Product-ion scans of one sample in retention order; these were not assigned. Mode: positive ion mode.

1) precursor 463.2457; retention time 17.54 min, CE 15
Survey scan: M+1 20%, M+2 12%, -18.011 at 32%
404.173 = 100
463.247 = 34
300.694 = 30
324.942 = 24
298.068 = 23
225.873 = 21
405.174 = 15
306.181 = 15
137.919 = 15
314.695 = 14
266.140 = 14
134.067 = 13
184.107 = 13
206.772 = 13
308.322 = 13
163.064 = 12
137.095 = 12
199.097 = 12
328.302 = 12
219.931 = 11
194.155 = 11
174.124 = 11
269.788 = 10
283.783 = 10
207.035 = 10
236.761 = 10
251.245 = 10
78.984 = 10

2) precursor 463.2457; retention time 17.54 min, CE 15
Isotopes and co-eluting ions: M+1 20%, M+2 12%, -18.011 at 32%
404.174 = 100
394.176 = 21
181.086 = 17
249.927 = 15
405.174 = 15
111.077 = 15
463.252 = 13
201.126 = 12
235.273 = 12
259.064 = 9
426.725 = 9
168.140 = 8
171.150 = 8
364.337 = 8
133.016 = 8
454.156 = 8
459.257 = 8
86.062 = 7
376.178 = 7
426.275 = 7
91.054 = 7
112.082 = 7
236.079 = 7
363.804 = 7
446.379 = 7
182.078 = 6
266.138 = 6
149.131 = 6

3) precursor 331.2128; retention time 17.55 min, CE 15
125.107 = 100
203.122 = 78
312.180 = 55
272.171 = 51
291.134 = 49
301.680 = 45
246.122 = 45
301.674 = 45
126.094 = 44
189.128 = 44
301.165 = 44
192.139 = 42
247.185 = 40
208.032 = 39
109.084 = 37
324.181 = 34
238.142 = 32
183.110 = 28
207.031 = 28
78.984 = 27
152.107 = 26
306.367 = 26
252.119 = 26
189.143 = 25
307.168 = 24
126.091 = 24
233.156 = 23
248.125 = 23

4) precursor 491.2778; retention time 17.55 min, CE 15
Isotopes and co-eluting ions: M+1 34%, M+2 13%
432.205 = 100
491.277 = 27
294.169 = 25
433.209 = 19
414.194 = 12
433.195 = 10
163.111 = 6
308.146 = 6
386.197 = 5
276.159 = 5
191.109 = 5
248.167 = 4
431.194 = 4
435.204 = 4

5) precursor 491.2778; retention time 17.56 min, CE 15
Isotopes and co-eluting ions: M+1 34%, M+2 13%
432.203 = 100
433.209 = 27
491.276 = 24
294.168 = 13
434.202 = 12
163.113 = 10
414.191 = 9
266.175 = 7
276.164 = 6
392.677 = 5

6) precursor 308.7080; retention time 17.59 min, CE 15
249.160 = 100
133.015 = 69
145.090 = 66
193.133 = 59
231.045 = 50
163.110 = 49
207.077 = 48
164.072 = 43
112.079 = 40
306.169 = 39
262.167 = 38
245.247 = 35
285.039 = 33
155.000 = 31
189.105 = 31
219.161 = 31
178.089 = 30
239.189 = 30
252.127 = 29
124.094 = 27
198.112 = 27
228.130 = 27
148.113 = 26
250.135 = 26
251.134 = 25
214.091 = 24
192.826 = 24
152.853 = 23

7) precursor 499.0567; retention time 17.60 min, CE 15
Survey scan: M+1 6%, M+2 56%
444.207 = 100
203.109 = 86
440.218 = 81
252.166 = 73
256.102 = 73
444.354 = 67
456.666 = 66
167.094 = 65
222.148 = 59
345.156 = 57
386.238 = 57
421.180 = 53
218.141 = 51
334.195 = 51
388.182 = 51
99.070 = 49
107.087 = 48
266.163 = 47
484.098 = 46
244.040 = 45
487.780 = 45
258.238 = 43
351.053 = 43
191.109 = 42
395.094 = 41
434.335 = 41
193.018 = 39
443.205 = 39

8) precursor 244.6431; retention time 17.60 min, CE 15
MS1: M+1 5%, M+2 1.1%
207.033 = 100
190.999 = 91
186.113 = 35
82.066 = 32
92.049 = 26
178.082 = 21
144.083 = 18
229.134 = 17
178.121 = 17
190.086 = 17
209.013 = 14
133.106 = 13
165.037 = 13
179.085 = 13

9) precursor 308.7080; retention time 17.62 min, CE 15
249.157 = 100
142.086 = 74
275.173 = 54
190.123 = 53
128.106 = 51
126.093 = 50
112.076 = 49
210.160 = 47
137.067 = 45
250.126 = 44
221.132 = 39
250.142 = 39
152.069 = 38
250.100 = 37
136.112 = 35
140.069 = 35
225.034 = 35
107.076 = 34
185.015 = 34
276.161 = 34
93.072 = 34
247.181 = 32
142.110 = 30
223.144 = 30
129.070 = 28
133.065 = 28
164.067 = 28
267.838 = 27

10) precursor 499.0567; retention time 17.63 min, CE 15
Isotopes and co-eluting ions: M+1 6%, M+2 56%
444.208 = 100
440.224 = 73
441.205 = 58
470.733 = 35
194.017 = 29
443.229 = 23
426.191 = 21
444.497 = 21
247.150 = 21
442.205 = 21
373.849 = 20
203.141 = 18
444.342 = 17
402.209 = 16
161.096 = 16
252.947 = 13
305.185 = 13
295.109 = 13
99.068 = 12
221.168 = 12
306.185 = 12
239.176 = 12
234.212 = 11
473.749 = 11
412.183 = 10
291.142 = 10
442.223 = 9
218.167 = 9

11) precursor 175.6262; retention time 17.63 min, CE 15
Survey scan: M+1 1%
163.028 = 100
142.058 = 90
131.071 = 80
164.071 = 54
129.165 = 51
169.148 = 48
56.935 = 46
164.076 = 46
96.105 = 38
171.169 = 36
64.085 = 29
166.887 = 28
67.987 = 27
120.954 = 26
63.949 = 24
133.971 = 20

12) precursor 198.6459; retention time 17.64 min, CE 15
112.112 = 100
109.066 = 73
158.980 = 73
189.160 = 58
100.960 = 56
119.014 = 53
137.056 = 47
138.092 = 44
154.087 = 41
133.097 = 25

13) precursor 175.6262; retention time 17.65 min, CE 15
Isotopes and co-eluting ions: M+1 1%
71.426 = 100
79.040 = 64
92.048 = 51

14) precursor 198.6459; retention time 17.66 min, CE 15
194.082 = 100
62.061 = 81
81.071 = 54
194.121 = 50
140.110 = 40
105.043 = 34

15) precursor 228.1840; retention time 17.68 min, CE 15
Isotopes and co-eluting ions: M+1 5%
223.098 = 100
154.122 = 81
143.118 = 61
209.127 = 43
183.812 = 40
140.066 = 39
169.108 = 39
189.055 = 39
99.044 = 35
82.040 = 33
79.053 = 31
98.069 = 31
150.053 = 31
194.115 = 31
69.034 = 29
126.090 = 29
194.959 = 26
151.060 = 24
206.120 = 23
95.079 = 20
147.011 = 20
200.963 = 20
224.124 = 20
95.051 = 16
187.032 = 15

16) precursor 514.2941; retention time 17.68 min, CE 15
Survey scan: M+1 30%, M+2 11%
514.291 = 100
455.213 = 36
455.222 = 26
204.137 = 23
456.225 = 22
456.234 = 15
454.231 = 14
176.146 = 14
454.242 = 11
455.241 = 11
458.225 = 10
427.224 = 9
289.190 = 8
378.724 = 8
180.105 = 7
181.108 = 7
458.324 = 7
335.196 = 7
261.195 = 7
143.118 = 7
456.214 = 6
251.161 = 5
457.199 = 5
105.071 = 5
109.065 = 5
495.483 = 5
247.142 = 5
309.715 = 5

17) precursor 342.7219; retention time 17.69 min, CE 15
324.207 = 100
73.886 = 96
128.058 = 96
69.037 = 95
313.184 = 93
314.695 = 80
313.177 = 72
122.061 = 72
150.053 = 70
94.000 = 66
144.817 = 66
194.112 = 66
134.993 = 62
136.077 = 62
177.133 = 61
208.094 = 60
248.230 = 59
338.413 = 59
146.091 = 57
245.109 = 57
309.673 = 57
145.081 = 56
249.163 = 55
264.131 = 55
164.062 = 54
146.038 = 53
243.037 = 53
206.997 = 52

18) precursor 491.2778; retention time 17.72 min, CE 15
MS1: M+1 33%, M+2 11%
432.203 = 100
491.276 = 29
433.208 = 26
294.169 = 25
276.160 = 14
191.106 = 9
434.202 = 9
414.195 = 9
266.174 = 8
237.111 = 5
248.129 = 5
295.174 = 4
145.101 = 4
266.181 = 4

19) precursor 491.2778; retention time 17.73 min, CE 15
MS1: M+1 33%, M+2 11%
432.204 = 100
433.205 = 26
191.106 = 20
491.271 = 17
491.284 = 14
434.204 = 13
294.173 = 13
163.114 = 11
266.177 = 9
326.058 = 8
386.199 = 7
283.109 = 6
296.179 = 6
78.986 = 6
138.094 = 6
276.158 = 5
294.164 = 5
119.086 = 4
125.108 = 4

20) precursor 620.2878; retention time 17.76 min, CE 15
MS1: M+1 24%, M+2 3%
398.801 = 100
69.034 = 94
77.038 = 93
155.068 = 82
579.875 = 76
612.975 = 73
175.028 = 72
546.285 = 70
155.073 = 62
429.789 = 61
326.372 = 60
557.821 = 58
314.778 = 57
431.187 = 56
465.215 = 56
468.765 = 56
588.114 = 54
407.322 = 53
600.081 = 53
602.230 = 51
482.399 = 50
549.992 = 50
465.976 = 48
599.610 = 48
620.293 = 48
570.118 = 47
270.222 = 46
556.904 = 45

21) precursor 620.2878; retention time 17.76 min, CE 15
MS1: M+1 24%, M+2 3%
589.727 = 100
69.034 = 94
455.781 = 58
361.314 = 50
155.072 = 49
376.082 = 48
173.079 = 45
281.001 = 40
448.319 = 37
455.267 = 37
529.256 = 36
241.106 = 34
462.397 = 34
235.118 = 33
512.392 = 33
378.205 = 30
567.200 = 30
591.840 = 30
425.967 = 27
192.980 = 26
604.268 = 26
213.003 = 26
455.303 = 23
553.604 = 23
386.931 = 21
424.228 = 20
431.015 = 20
564.207 = 20

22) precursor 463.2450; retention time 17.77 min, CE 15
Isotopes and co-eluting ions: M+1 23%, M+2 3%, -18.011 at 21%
404.172 = 100
266.135 = 28
424.727 = 28
61.084 = 22
194.115 = 20
463.251 = 20
226.175 = 17
128.069 = 16
238.046 = 16
341.004 = 15
111.081 = 15
120.088 = 15
213.061 = 15
260.054 = 15
406.694 = 14
143.118 = 14
267.145 = 14
154.097 = 13
173.081 = 13
230.111 = 12
238.144 = 12
419.339 = 11
220.131 = 11
153.090 = 11
185.132 = 11
404.705 = 10
238.128 = 9
226.217 = 9

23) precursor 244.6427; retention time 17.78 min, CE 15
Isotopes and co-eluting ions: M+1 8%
108.083 = 100
140.149 = 60
222.107 = 51
121.102 = 41
179.068 = 40
194.871 = 35
133.013 = 34
126.091 = 33
80.058 = 33
232.050 = 31
82.027 = 28
207.036 = 19

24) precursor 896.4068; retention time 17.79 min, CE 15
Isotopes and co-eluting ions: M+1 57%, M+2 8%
155.070 = 100
69.034 = 72
826.144 = 39
517.054 = 38
578.772 = 35
864.780 = 31
70.888 = 29
621.744 = 29
387.655 = 28
562.520 = 28
281.856 = 27
405.197 = 27
765.418 = 26
608.475 = 25
805.928 = 25
189.057 = 25
707.004 = 24
604.134 = 23
318.942 = 22
359.380 = 22
536.230 = 22
465.336 = 21
603.174 = 21
669.109 = 21
259.122 = 21
241.106 = 21
642.046 = 21
173.081 = 20

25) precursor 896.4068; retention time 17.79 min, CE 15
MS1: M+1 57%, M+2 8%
155.070 = 100
69.035 = 70
896.406 = 62
492.217 = 43
156.075 = 29
545.586 = 23
517.230 = 22
345.155 = 19
819.517 = 18
880.373 = 16
667.519 = 15
782.464 = 13
259.118 = 13
431.183 = 12
241.102 = 12
853.372 = 12
578.973 = 12
585.579 = 12
629.077 = 12
558.403 = 11
223.954 = 11
879.371 = 11
432.195 = 11
741.851 = 10
536.068 = 10
768.033 = 10
836.280 = 10
852.684 = 10

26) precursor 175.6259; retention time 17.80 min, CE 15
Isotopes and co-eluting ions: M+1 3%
104.976 = 100
80.051 = 72
69.888 = 58
166.082 = 49
95.049 = 45
84.935 = 42
94.074 = 42
121.866 = 41
135.168 = 32
136.063 = 31
55.032 = 30
116.877 = 30
91.056 = 27
158.002 = 27
168.825 = 20
141.083 = 18

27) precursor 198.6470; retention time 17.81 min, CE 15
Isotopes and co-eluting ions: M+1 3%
154.126 = 100
132.072 = 82
74.096 = 51
155.126 = 43
189.057 = 18
183.036 = 15

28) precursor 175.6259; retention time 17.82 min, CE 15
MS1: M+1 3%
106.064 = 100
136.041 = 45
95.087 = 23
159.094 = 21

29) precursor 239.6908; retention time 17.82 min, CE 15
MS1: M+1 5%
164.110 = 100
210.157 = 78
112.075 = 78
113.083 = 77
167.113 = 60
149.071 = 57
159.063 = 47
220.106 = 46
168.104 = 46
182.121 = 44
117.137 = 41
98.963 = 34
152.107 = 28
193.098 = 27
146.100 = 25
156.078 = 23
121.042 = 23
221.124 = 22
112.079 = 22
136.080 = 21
50.031 = 18
133.028 = 18
149.060 = 18
123.056 = 18
210.149 = 17
205.100 = 16
109.039 = 15
191.128 = 15

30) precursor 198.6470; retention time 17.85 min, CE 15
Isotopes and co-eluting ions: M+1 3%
153.108 = 100
123.046 = 57
74.097 = 48
69.072 = 41

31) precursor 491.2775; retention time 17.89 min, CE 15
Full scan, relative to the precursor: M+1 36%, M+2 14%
432.205 = 100
433.208 = 49
491.277 = 37
483.484 = 25
191.106 = 15
112.075 = 11
213.173 = 11
434.200 = 9
408.437 = 9
238.145 = 9
294.165 = 8
396.184 = 8
436.296 = 8
402.334 = 7
345.191 = 7
206.901 = 7
393.275 = 6
476.211 = 6
323.699 = 6
105.071 = 5
147.084 = 5
201.824 = 5
208.179 = 5
465.165 = 5
149.859 = 5
154.973 = 5
441.341 = 5
486.927 = 5

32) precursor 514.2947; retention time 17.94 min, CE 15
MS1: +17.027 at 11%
514.295 = 100
455.223 = 59
454.234 = 33
260.167 = 22
367.147 = 18
435.445 = 15
113.056 = 14
160.093 = 13
167.874 = 13
103.054 = 13
189.841 = 13
131.087 = 12
253.111 = 12
290.185 = 12
479.020 = 12
233.200 = 12
381.455 = 12
427.228 = 12
497.758 = 11
77.027 = 11
298.913 = 11
420.137 = 10
507.905 = 10
205.084 = 10
307.751 = 10
406.926 = 10
343.315 = 10
434.244 = 10

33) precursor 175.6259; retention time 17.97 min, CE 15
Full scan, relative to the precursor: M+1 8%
144.711 = 100
82.048 = 75
96.968 = 57
129.239 = 50
132.248 = 50
157.634 = 40
148.530 = 38
164.287 = 30
79.038 = 25
106.768 = 25
122.246 = 25
154.745 = 23

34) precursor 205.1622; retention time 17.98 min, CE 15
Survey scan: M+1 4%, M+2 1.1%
146.091 = 100
91.054 = 66
93.072 = 40
117.139 = 40
189.051 = 37
150.094 = 34
149.061 = 32
95.087 = 30
121.071 = 30
134.099 = 26
165.068 = 26
136.036 = 23
178.122 = 21
164.073 = 21
139.095 = 20
121.061 = 16
149.128 = 15
166.088 = 15
99.068 = 12
164.067 = 12
70.037 = 11
179.001 = 11

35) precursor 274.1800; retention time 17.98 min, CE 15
176.126 = 100
216.106 = 100
178.123 = 69
143.118 = 62
221.820 = 59
252.129 = 54
126.054 = 53
78.984 = 49
168.178 = 49
131.087 = 43
236.225 = 43
91.055 = 42
252.123 = 41
207.068 = 41
123.079 = 39
172.112 = 34
182.109 = 27
206.122 = 27
111.079 = 26
178.116 = 24
127.121 = 23
251.141 = 22
231.076 = 20
212.189 = 19

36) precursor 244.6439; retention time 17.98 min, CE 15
105.072 = 100
78.984 = 65
191.001 = 58
98.060 = 54
164.106 = 49
110.931 = 47
207.027 = 47
224.092 = 43
91.058 = 42
164.950 = 36

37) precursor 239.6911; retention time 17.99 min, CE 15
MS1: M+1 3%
210.161 = 100
97.091 = 57
204.141 = 56
112.078 = 55
161.106 = 39
124.079 = 29
178.060 = 29
210.154 = 23
124.042 = 19
134.064 = 19
179.076 = 19
158.107 = 17
206.116 = 17
207.112 = 17
164.067 = 16
221.128 = 14

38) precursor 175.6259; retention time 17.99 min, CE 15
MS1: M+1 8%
93.069 = 100
71.403 = 55
164.067 = 39
133.386 = 33

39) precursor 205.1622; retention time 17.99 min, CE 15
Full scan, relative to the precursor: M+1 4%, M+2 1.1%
164.076 = 100
95.087 = 88
93.071 = 68
150.129 = 59
178.083 = 55
166.085 = 45
180.140 = 39
126.002 = 36
135.081 = 34
136.045 = 31
164.096 = 31
116.063 = 23
95.084 = 22
66.042 = 21
94.038 = 18
123.081 = 18
79.086 = 17

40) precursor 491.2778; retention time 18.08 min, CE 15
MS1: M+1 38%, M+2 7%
432.204 = 100
433.207 = 31
491.277 = 28
294.174 = 13
295.175 = 11
434.202 = 7
163.111 = 6
294.168 = 5
431.191 = 5
414.202 = 4
191.112 = 4

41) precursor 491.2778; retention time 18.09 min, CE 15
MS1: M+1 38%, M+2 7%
432.203 = 100
433.206 = 19
491.274 = 16
294.171 = 16
491.285 = 12
191.106 = 9
276.158 = 9
414.192 = 7
433.215 = 6

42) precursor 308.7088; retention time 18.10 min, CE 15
249.161 = 100
277.294 = 30
64.957 = 28
198.110 = 27
175.109 = 27
193.103 = 23
250.138 = 22
251.133 = 21
143.085 = 21
279.174 = 21
264.185 = 21
251.141 = 18
217.215 = 18
219.156 = 17
127.076 = 16
133.104 = 16
291.171 = 16
226.001 = 15
108.083 = 14
78.986 = 14
206.116 = 14
51.004 = 13
174.147 = 13
251.183 = 13
134.958 = 13
278.177 = 13
85.879 = 12
303.167 = 12

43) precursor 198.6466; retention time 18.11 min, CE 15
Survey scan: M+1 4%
127.121 = 100
88.039 = 56
189.060 = 45
194.119 = 38

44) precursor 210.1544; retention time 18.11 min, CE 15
193.096 = 100
162.130 = 78
155.005 = 49

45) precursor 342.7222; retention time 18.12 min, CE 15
313.181 = 100
313.188 = 85
180.098 = 62
224.138 = 56
164.081 = 54
165.113 = 52
123.838 = 48
284.144 = 47
78.986 = 45
125.107 = 43
247.146 = 42
190.241 = 35
306.212 = 33
284.133 = 32
307.139 = 30
307.126 = 30
136.075 = 28
285.095 = 27
234.109 = 25
316.179 = 25
325.341 = 25
202.164 = 22
152.089 = 22
187.120 = 22
209.129 = 22
139.097 = 21
168.099 = 21
204.092 = 21

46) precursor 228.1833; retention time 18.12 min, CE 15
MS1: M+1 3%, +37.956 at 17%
112.079 = 100
170.113 = 62
149.097 = 61
150.090 = 40
151.038 = 29
138.092 = 28
209.029 = 26
143.117 = 25
208.139 = 25
206.148 = 24
91.053 = 22
93.070 = 20
154.126 = 20
224.095 = 18
112.075 = 17
195.097 = 15
193.093 = 14
135.080 = 14
56.972 = 14
95.049 = 13
121.103 = 12
158.931 = 12
209.130 = 12
60.078 = 11
93.033 = 10
212.128 = 10
221.129 = 10

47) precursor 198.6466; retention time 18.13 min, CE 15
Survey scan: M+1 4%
127.102 = 100
156.964 = 29
178.083 = 25
116.061 = 17

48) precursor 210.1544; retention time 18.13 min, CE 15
152.069 = 100
154.085 = 61
138.056 = 50
189.063 = 46

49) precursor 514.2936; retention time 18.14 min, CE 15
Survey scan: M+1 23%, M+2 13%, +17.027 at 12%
514.292 = 100
455.219 = 67
456.216 = 31
454.234 = 26
455.243 = 23
263.178 = 17
427.222 = 13
227.074 = 12
451.395 = 12
347.264 = 12
459.229 = 11
456.237 = 10
240.195 = 10
261.156 = 10
203.077 = 10
382.936 = 10
455.194 = 10
235.128 = 10
193.099 = 9
289.194 = 9
291.186 = 9
243.275 = 8
135.078 = 8
112.076 = 8
461.194 = 8
464.356 = 8
165.099 = 8
259.192 = 8

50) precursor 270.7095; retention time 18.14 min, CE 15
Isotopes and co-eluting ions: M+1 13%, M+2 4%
112.075 = 100
78.986 = 94
126.092 = 79
206.120 = 74
91.054 = 72
155.096 = 72
112.094 = 62
252.123 = 61
215.104 = 54
244.170 = 51
206.149 = 51
146.092 = 50
185.079 = 49
224.126 = 47
241.176 = 45
169.085 = 44
194.078 = 44
230.047 = 44
205.827 = 42
240.817 = 42
254.153 = 40
150.094 = 39
260.236 = 39
164.109 = 36
236.129 = 36
253.121 = 32
253.160 = 32
110.100 = 31

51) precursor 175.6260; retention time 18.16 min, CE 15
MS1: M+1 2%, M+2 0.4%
113.873 = 100
158.945 = 100
52.057 = 83
54.961 = 77
133.972 = 77
56.958 = 64
149.870 = 62
121.018 = 53
77.062 = 47
96.886 = 45
147.105 = 44
115.138 = 40
128.901 = 40
121.065 = 38
164.069 = 34
54.952 = 32
117.103 = 32
162.082 = 32
162.847 = 32
167.193 = 32

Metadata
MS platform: Waters SYNAPT G2-S
